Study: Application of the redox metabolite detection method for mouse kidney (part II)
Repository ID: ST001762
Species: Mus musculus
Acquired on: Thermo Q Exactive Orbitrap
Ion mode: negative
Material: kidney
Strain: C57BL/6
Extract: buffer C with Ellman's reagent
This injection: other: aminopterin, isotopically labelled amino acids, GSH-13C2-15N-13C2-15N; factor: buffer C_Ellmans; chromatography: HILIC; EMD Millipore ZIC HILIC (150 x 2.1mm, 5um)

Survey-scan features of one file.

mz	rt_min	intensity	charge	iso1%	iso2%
116.960	0.25	6.2e5	-	-	-
169.087	0.25	6.9e4	-	-	-
135.971	0.35	5.9e5	-	-	-
72.970	0.38	1.8e5	-	-	-
96.977	0.40	2.8e5	-	-	-
221.155	0.40	7.9e4	-	-	-
123.902	0.45	1.0e5	-	-	-
232.925	0.48	7.8e4	-	-	-
95.980	0.53	4.3e5	-	-	-
160.893	0.65	9.3e4	-	-	-
116.928	0.73	8.2e5	-	-	-
294.904	0.78	7.7e4	-	-	-
135.945	0.83	4.4e5	-	-	-
232.925	0.88	2.1e5	-	-	-
116.928	0.95	4.7e5	-	-	-
94.993	0.95	8.8e4	-	-	-
76.970	1.00	5.2e5	-	-	-
86.000	1.03	1.4e5	-	-	-
72.970	1.03	1.4e5	-	-	-
146.966	1.05	1.7e5	-	-	-
172.958	1.08	6.4e5	-	-	-
232.925	1.08	2.0e5	-	-	-
154.947	1.08	9.3e4	-	-	-
162.960	1.08	7.6e4	-	-	-
194.940	1.08	7.3e4	-	-	-
169.087	1.08	6.5e4	-	-	-
114.936	1.15	1.4e5	-	-	-
166.054	1.23	4.2e5	-	-	-
360.888	1.23	6.7e4	-	-	-
169.087	1.35	8.4e4	-	-	-
135.971	1.38	5.8e5	-	-	-
135.045	1.45	6.8e4	-	-	-
122.968	1.48	3.7e5	-	-	-
105.936	1.48	2.6e5	-	-	-
220.936	1.48	9.1e4	-	-	-
96.970	1.50	1.0e5	-	-	-
114.936	1.53	1.9e5	-	-	-
151.040	1.60	2.4e5	1	8	-
276.932	1.63	8.8e4	-	-	-
135.945	1.68	4.1e5	-	-	-
107.934	1.70	1.3e5	-	-	-
169.087	1.70	6.6e4	-	-	-
592.364	1.72	8.8e4	2	76	-
461.249	1.73	5.3e5	2	64	-
474.257	1.73	1.7e5	2	57	-
585.435	1.73	8.5e4	-	-	-
125.900	1.73	7.4e4	-	-	-
404.761	1.75	7.9e5	2	58	-
834.532	1.75	7.2e5	1	49	23
817.506	1.75	5.0e5	1	48	-
819.521	1.75	4.4e5	1	41	25
806.502	1.75	4.3e5	1	57	-
909.554	1.75	3.3e5	-	-	-
881.523	1.75	3.2e5	1	61	-
771.522	1.75	3.1e5	-	-	-
808.516	1.75	2.9e5	1	45	-
776.503	1.75	2.9e5	1	45	-
390.745	1.75	2.8e5	2	51	-
883.538	1.75	2.8e5	1	44	-
769.507	1.75	2.5e5	-	-	-
841.508	1.75	2.5e5	1	60	29
416.761	1.75	2.4e5	2	68	-
793.506	1.75	2.4e5	1	41	-
463.264	1.75	2.0e5	2	46	-
485.249	1.75	1.4e5	2	49	-
833.521	1.75	1.3e5	-	-	-
486.256	1.75	1.0e5	2	53	-
832.516	1.75	9.7e4	-	-	-
795.520	1.75	9.6e4	-	-	-
911.562	1.75	9.4e4	-	-	-
138.020	1.75	9.0e4	-	-	-
392.761	1.75	8.8e4	2	54	-
241.144	1.75	6.5e4	-	-	-
402.746	1.77	1.7e5	2	75	-
475.264	1.77	1.2e5	2	82	-
782.502	1.78	7.3e5	1	45	14
462.257	1.78	4.2e5	2	51	-
857.523	1.78	4.2e5	1	50	-
745.505	1.78	3.9e5	-	-	-
770.515	1.78	2.2e5	-	-	-
403.752	1.78	1.7e5	2	39	-
473.310	1.78	1.2e5	1	30	-
768.551	1.78	9.8e4	-	-	-
787.538	1.78	9.0e4	-	-	-
83.060	1.78	8.5e4	-	-	-
627.501	1.78	8.3e4	1	35	-
473.283	1.78	7.8e4	-	-	-
118.041	1.78	7.7e4	-	-	-
119.050	1.78	6.6e4	-	-	-
448.241	1.78	6.5e4	-	-	-
459.294	1.80	6.6e5	1	36	-
337.205	1.80	1.0e5	-	-	-
432.279	1.80	8.0e4	-	-	-
339.200	1.80	6.6e5	1	19	-
886.558	1.80	6.5e5	1	46	-
773.538	1.80	5.8e5	1	43	24
536.504	1.80	2.9e5	-	-	-
114.936	1.80	2.1e5	-	-	-
890.559	1.80	1.9e5	-	-	-
736.495	1.80	1.8e5	-	-	-
132.929	1.80	1.5e5	-	-	-
410.997	1.80	1.3e5	-	-	-
945.359	1.80	1.2e5	-	-	-
439.994	1.80	1.0e5	-	-	-
310.177	1.80	6.8e4	-	-	-
410.237	1.80	6.5e4	-	-	-
410.001	1.82	8.8e5	-	-	-
762.512	1.82	8.6e5	1	45	-
534.489	1.82	8.0e5	1	33	-
764.528	1.82	7.9e5	1	50	-
788.526	1.82	5.1e5	1	42	-
297.153	1.82	5.0e5	1	18	-
722.516	1.82	4.5e5	1	49	-
772.531	1.82	3.1e5	-	-	-
878.596	1.82	3.1e5	-	-	-
353.201	1.82	3.0e5	-	-	-
824.549	1.82	2.7e5	-	-	-
828.578	1.82	2.3e5	-	-	-
740.523	1.82	2.1e5	-	-	-
421.227	1.82	1.5e5	-	-	-
697.294	1.82	1.1e5	-	-	-
321.174	1.82	1.1e5	-	-	-
337.311	1.82	8.7e4	-	-	-
435.958	1.82	8.4e4	-	-	-
411.016	1.82	8.2e4	-	-	-
323.259	1.82	7.1e4	-	-	-
393.768	1.82	6.6e4	-	-	-
438.991	1.84	4.7e5	-	-	-
331.264	1.84	4.2e5	1	37	-
509.288	1.84	1.5e5	-	-	-
307.264	1.85	7.8e5	1	35	-
269.248	1.85	6.9e5	1	18	-
767.547	1.85	5.1e5	-	-	-
746.514	1.85	4.7e5	-	-	-
894.591	1.85	4.0e5	1	59	-
329.239	1.85	3.9e5	-	-	-
306.252	1.85	3.8e5	-	-	-
305.239	1.85	3.5e5	-	-	-
395.986	1.85	2.8e5	-	-	-
295.264	1.85	2.7e5	-	-	-
281.232	1.85	2.0e5	-	-	-
397.227	1.85	1.9e5	-	-	-
362.237	1.85	1.8e5	-	-	-
537.507	1.85	1.7e5	-	-	-
94.734	1.85	1.2e5	-	-	-
281.261	1.87	6.9e4	-	-	-
267.233	1.87	6.4e5	-	-	-
870.592	1.87	5.8e5	-	-	-
309.174	1.87	4.2e5	-	-	-
325.275	1.87	1.9e5	-	-	-
426.999	1.87	1.7e5	-	-	-
300.263	1.87	1.1e5	-	-	-
275.201	1.89	1.7e5	-	-	-
739.514	1.90	4.1e5	-	-	-
792.544	1.90	3.4e5	-	-	-
762.552	1.90	3.0e5	-	-	-
285.271	1.90	2.9e5	-	-	-
850.566	1.90	2.6e5	-	-	-
205.160	1.90	2.6e5	-	-	-
313.078	1.90	2.5e5	-	-	-
507.272	1.90	2.0e5	-	-	-
260.992	1.90	1.8e5	-	-	-
485.682	1.90	1.8e5	-	-	-
426.987	1.90	1.8e5	-	-	-
315.291	1.90	1.7e5	-	-	-
392.028	1.90	1.6e5	-	-	-
412.008	1.90	1.4e5	-	-	-
332.006	1.92	2.9e5	-	-	-
410.012	1.92	8.0e5	-	-	-
854.589	1.92	6.6e5	-	-	-
394.006	1.92	4.4e5	-	-	-
847.595	1.92	4.2e5	-	-	-
297.243	1.92	3.8e5	-	-	-
555.274	1.92	3.0e5	-	-	-
395.997	1.92	2.8e5	-	-	-
892.574	1.92	2.6e5	-	-	-
349.009	1.92	2.6e5	-	-	-
248.080	1.92	2.4e5	-	-	-
269.212	1.92	2.2e5	-	-	-
334.993	1.92	2.1e5	-	-	-
621.307	1.92	2.0e5	-	-	-
275.979	1.92	2.0e5	-	-	-
324.091	1.92	1.9e5	-	-	-
224.002	1.92	1.7e5	-	-	-
285.222	1.92	1.6e5	-	-	-
297.047	1.92	1.2e5	-	-	-
257.989	1.92	1.2e5	-	-	-
441.955	1.92	1.2e5	-	-	-
344.153	1.92	1.2e5	-	-	-
325.218	1.92	1.0e5	-	-	-
291.003	1.94	7.9e5	-	-	-
391.025	1.94	7.3e5	-	-	-
299.259	1.94	4.3e5	-	-	-
271.228	1.94	3.7e5	-	-	-
317.990	1.94	2.1e5	-	-	-
241.217	1.95	8.4e5	-	-	-
169.992	1.95	7.4e5	-	-	-
223.170	1.95	6.5e5	1	12	-
275.008	1.95	5.7e5	1	17	-
235.170	1.95	3.8e5	-	-	-
